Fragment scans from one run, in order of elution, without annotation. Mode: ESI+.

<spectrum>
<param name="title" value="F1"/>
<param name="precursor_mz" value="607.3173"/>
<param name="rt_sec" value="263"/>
<mass_to_charge>607.3160 166.0865 291.1708 303.1698 148.0755 587.2857 273.1612 301.1636 180.1022 357.1414</mass_to_charge>
<int>999 804 692 453 414 279 277 267 230 230</int>
</spectrum>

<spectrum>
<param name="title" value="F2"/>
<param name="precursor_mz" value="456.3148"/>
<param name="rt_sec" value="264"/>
<mass_to_charge>456.3147 414.2674 367.6866 357.2800 87.9897 82.0731 106.0477 258.1714 437.2163 454.2516</mass_to_charge>
<int>999 281 131 116 84 79 79 79 76 76</int>
</spectrum>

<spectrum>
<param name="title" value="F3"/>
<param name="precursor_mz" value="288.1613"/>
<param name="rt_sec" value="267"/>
<mass_to_charge>288.1638 203.0679 151.1016 137.0578 152.1021 204.0685 255.1073 139.0076 209.0842 119.0855</mass_to_charge>
<int>999 459 201 141 114 114 102 99 99 96</int>
</spectrum>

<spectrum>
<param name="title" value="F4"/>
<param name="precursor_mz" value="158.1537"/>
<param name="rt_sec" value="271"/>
<mass_to_charge>158.1552 102.0919 97.0644 93.0192 147.9551 117.9941 139.9279</mass_to_charge>
<int>999 116 87 74 54 43 41</int>
</spectrum>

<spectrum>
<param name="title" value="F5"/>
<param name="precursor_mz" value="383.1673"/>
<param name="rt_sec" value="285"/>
<mass_to_charge>383.1708 323.1488 121.0991 381.1959 87.0428 341.9345 171.0856 181.0524 105.0667 139.1080</mass_to_charge>
<int>999 197 113 88 82 76 74 72 70 68</int>
</spectrum>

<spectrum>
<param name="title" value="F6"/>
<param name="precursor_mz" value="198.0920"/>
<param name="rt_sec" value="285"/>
<mass_to_charge>198.0918 138.0450 154.0651 133.9698 81.0322 144.0604 155.0799 156.9623 169.0782 170.0943</mass_to_charge>
<int>999 138 123 117 111 95 92 83 83 80</int>
</spectrum>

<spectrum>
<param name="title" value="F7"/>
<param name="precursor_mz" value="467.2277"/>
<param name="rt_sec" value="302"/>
<mass_to_charge>467.2229 147.1165 435.4886 101.0570 443.2008 431.1999 342.0849 373.1517 133.0846 139.0880</mass_to_charge>
<int>999 168 122 99 99 97 82 82 79 74</int>
</spectrum>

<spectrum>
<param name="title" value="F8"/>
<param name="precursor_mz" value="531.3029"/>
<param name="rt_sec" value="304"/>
<mass_to_charge>261.1409 217.1579 379.2526 131.0677 194.0940 343.1485 474.3754 349.2063 526.9680 415.1844</mass_to_charge>
<int>999 869 739 717 695 695 673 652 630 608</int>
</spectrum>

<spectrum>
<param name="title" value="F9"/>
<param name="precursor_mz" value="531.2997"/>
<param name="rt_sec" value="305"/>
<mass_to_charge>531.3014 490.5996 124.0782 528.0394 85.0244 487.6510 239.0261 203.1573 373.1293 502.0472</mass_to_charge>
<int>999 68 61 61 53 53 52 49 46 43</int>
</spectrum>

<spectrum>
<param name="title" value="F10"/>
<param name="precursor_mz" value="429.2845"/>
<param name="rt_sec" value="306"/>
<mass_to_charge>429.2823 135.0815 206.0806 210.1571 172.0483 392.2849 363.6639 311.2317 427.0280 196.1037</mass_to_charge>
<int>999 112 109 109 106 106 102 99 92 85</int>
</spectrum>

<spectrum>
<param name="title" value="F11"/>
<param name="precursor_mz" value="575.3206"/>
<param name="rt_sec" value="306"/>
<mass_to_charge>575.3201 393.2226 405.6569 301.1561 372.0959 537.3354 349.9098 417.3593 419.1939 387.2571</mass_to_charge>
<int>999 70 60 51 47 47 45 45 45 41</int>
</spectrum>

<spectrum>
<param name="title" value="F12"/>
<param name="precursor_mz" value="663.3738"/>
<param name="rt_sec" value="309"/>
<mass_to_charge>663.3705 481.2595 661.4225 622.0107 533.7696 91.0604 229.1542 262.9785 297.1282 660.2341</mass_to_charge>
<int>999 110 44 33 32 30 30 29 29 29</int>
</spectrum>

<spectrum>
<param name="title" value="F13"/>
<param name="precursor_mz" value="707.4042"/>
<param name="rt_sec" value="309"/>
<mass_to_charge>707.4000 525.2865 203.0088 352.3262 266.0909 440.1970 133.0619 385.1660 220.0359 439.1695</mass_to_charge>
<int>999 137 69 68 64 61 58 58 56 56</int>
</spectrum>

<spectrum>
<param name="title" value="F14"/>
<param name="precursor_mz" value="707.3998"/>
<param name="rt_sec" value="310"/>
<mass_to_charge>707.4020 704.4589 458.1779 199.1303 459.1945 188.1054 690.8189 180.1066 576.1348 133.0852</mass_to_charge>
<int>999 64 41 36 36 34 32 31 31 30</int>
</spectrum>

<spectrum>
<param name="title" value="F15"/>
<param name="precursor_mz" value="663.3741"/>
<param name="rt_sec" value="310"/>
<mass_to_charge>663.3741 343.1342 631.6742 416.1429 95.0486 168.0863 598.3177 651.8998 281.2814 346.1190</mass_to_charge>
<int>999 217 119 104 101 101 98 90 87 81</int>
</spectrum>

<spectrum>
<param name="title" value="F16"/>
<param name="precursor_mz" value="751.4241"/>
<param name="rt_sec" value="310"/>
<mass_to_charge>751.4266 729.9418 133.0857 173.1306 328.1522 421.1354 747.4592 343.1236 370.2479 551.1674</mass_to_charge>
<int>999 81 69 60 57 52 52 50 50 50</int>
</spectrum>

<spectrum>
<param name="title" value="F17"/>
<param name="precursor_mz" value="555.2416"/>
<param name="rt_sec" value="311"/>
<mass_to_charge>555.2451 132.0914 421.3023 364.1848 532.7968 471.4691 87.0394 386.0781 148.9976 193.0431</mass_to_charge>
<int>999 148 132 119 116 109 103 103 96 96</int>
</spectrum>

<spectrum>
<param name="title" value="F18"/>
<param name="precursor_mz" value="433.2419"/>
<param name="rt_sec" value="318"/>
<mass_to_charge>119.0858 135.0799 415.2122 416.2179 120.0883 281.1364 136.0848 129.0553 107.0854 147.0671</mass_to_charge>
<int>999 492 358 138 137 135 77 50 44 42</int>
</spectrum>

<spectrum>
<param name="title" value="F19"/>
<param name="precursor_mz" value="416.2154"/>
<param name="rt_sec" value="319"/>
<mass_to_charge>119.0856 135.0803 120.0892 416.2179 147.0654 129.0564 133.0659 85.0259 281.1376</mass_to_charge>
<int>999 127 117 32 21 19 15 13 12</int>
</spectrum>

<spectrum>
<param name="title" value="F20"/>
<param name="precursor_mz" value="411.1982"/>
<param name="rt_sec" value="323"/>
<mass_to_charge>411.2015 149.1304 351.1787 309.0581 409.2394 405.1599 409.2090 144.1047 235.0661 221.1018</mass_to_charge>
<int>999 186 178 115 91 85 85 83 63 61</int>
</spectrum>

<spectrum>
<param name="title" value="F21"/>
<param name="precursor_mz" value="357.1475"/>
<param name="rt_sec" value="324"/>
<mass_to_charge>357.1462 332.1960 163.0830 177.1587 355.4139 334.3083 161.0969 167.1020 243.8545 203.1765</mass_to_charge>
<int>999 83 67 59 56 52 50 50 50 49</int>
</spectrum>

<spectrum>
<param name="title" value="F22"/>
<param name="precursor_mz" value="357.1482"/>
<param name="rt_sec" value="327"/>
<mass_to_charge>357.1469 161.1089 103.0741 337.2225 104.0813 208.1080 91.0527 185.0958 267.2723 107.0157</mass_to_charge>
<int>999 73 69 65 63 61 59 56 54 52</int>
</spectrum>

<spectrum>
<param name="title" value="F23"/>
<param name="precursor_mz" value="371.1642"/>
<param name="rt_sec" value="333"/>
<mass_to_charge>371.1613 194.0605 347.2212 347.2020 125.0387 368.7150 188.9744 348.9977 214.0846 133.0865</mass_to_charge>
<int>999 139 129 119 112 109 105 105 102 99</int>
</spectrum>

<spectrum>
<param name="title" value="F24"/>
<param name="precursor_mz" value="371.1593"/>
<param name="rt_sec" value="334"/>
<mass_to_charge>371.1646 346.2122 97.0661 146.0581 151.1571 353.2762 133.0354 297.1510 189.1666 351.1303</mass_to_charge>
<int>999 73 54 54 54 54 52 48 46 44</int>
</spectrum>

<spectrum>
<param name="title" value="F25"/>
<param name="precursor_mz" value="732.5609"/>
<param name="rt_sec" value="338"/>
<mass_to_charge>715.5170 131.0713 131.0884 658.3839 91.0782 584.1838 482.5811 570.6271 402.1700 495.2772</mass_to_charge>
<int>999 794 547 506 451 451 438 438 424 424</int>
</spectrum>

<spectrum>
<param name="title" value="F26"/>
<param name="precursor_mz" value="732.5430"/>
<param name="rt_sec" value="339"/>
<mass_to_charge>732.5386 117.0907 175.1332 349.2669 131.0692 265.1758 354.2740 730.8404 261.1660 644.0363</mass_to_charge>
<int>999 416 416 336 304 296 296 296 288 272</int>
</spectrum>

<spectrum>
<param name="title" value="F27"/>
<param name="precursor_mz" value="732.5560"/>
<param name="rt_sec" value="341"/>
<mass_to_charge>117.0897 643.6310 142.0610 140.1116 462.2746 134.1055 347.2270 473.2388 721.7956 233.1742</mass_to_charge>
<int>999 932 799 777 777 711 711 711 711 688</int>
</spectrum>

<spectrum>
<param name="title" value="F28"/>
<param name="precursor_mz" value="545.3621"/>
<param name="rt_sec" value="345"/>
<mass_to_charge>545.3648 501.0197 415.2165 178.1157 498.0939 543.2520 357.1950 95.0118 416.1706 529.2866</mass_to_charge>
<int>999 128 93 90 90 90 87 84 79 79</int>
</spectrum>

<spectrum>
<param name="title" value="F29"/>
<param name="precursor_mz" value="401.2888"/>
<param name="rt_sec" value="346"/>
<mass_to_charge>401.2881 357.0002 384.3266 399.2718 383.3213 116.0685 281.1105 177.0999 141.1263 129.0748</mass_to_charge>
<int>999 205 161 151 148 137 131 121 117 114</int>
</spectrum>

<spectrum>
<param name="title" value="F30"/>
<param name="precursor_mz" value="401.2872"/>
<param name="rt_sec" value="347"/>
<mass_to_charge>116.0661 184.0784 115.9458 257.1579 399.2938 221.1342 135.0791 271.1398 210.9030 203.0466</mass_to_charge>
<int>999 999 948 845 820 794 768 768 743 718</int>
</spectrum>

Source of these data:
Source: Homo sapiens
MS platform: maXis
Preparation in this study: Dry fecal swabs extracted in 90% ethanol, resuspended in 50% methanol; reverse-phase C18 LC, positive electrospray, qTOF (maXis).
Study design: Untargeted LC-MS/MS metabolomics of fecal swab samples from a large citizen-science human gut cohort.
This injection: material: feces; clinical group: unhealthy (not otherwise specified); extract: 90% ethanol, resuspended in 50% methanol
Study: AmericanGut3K dataset
Accession: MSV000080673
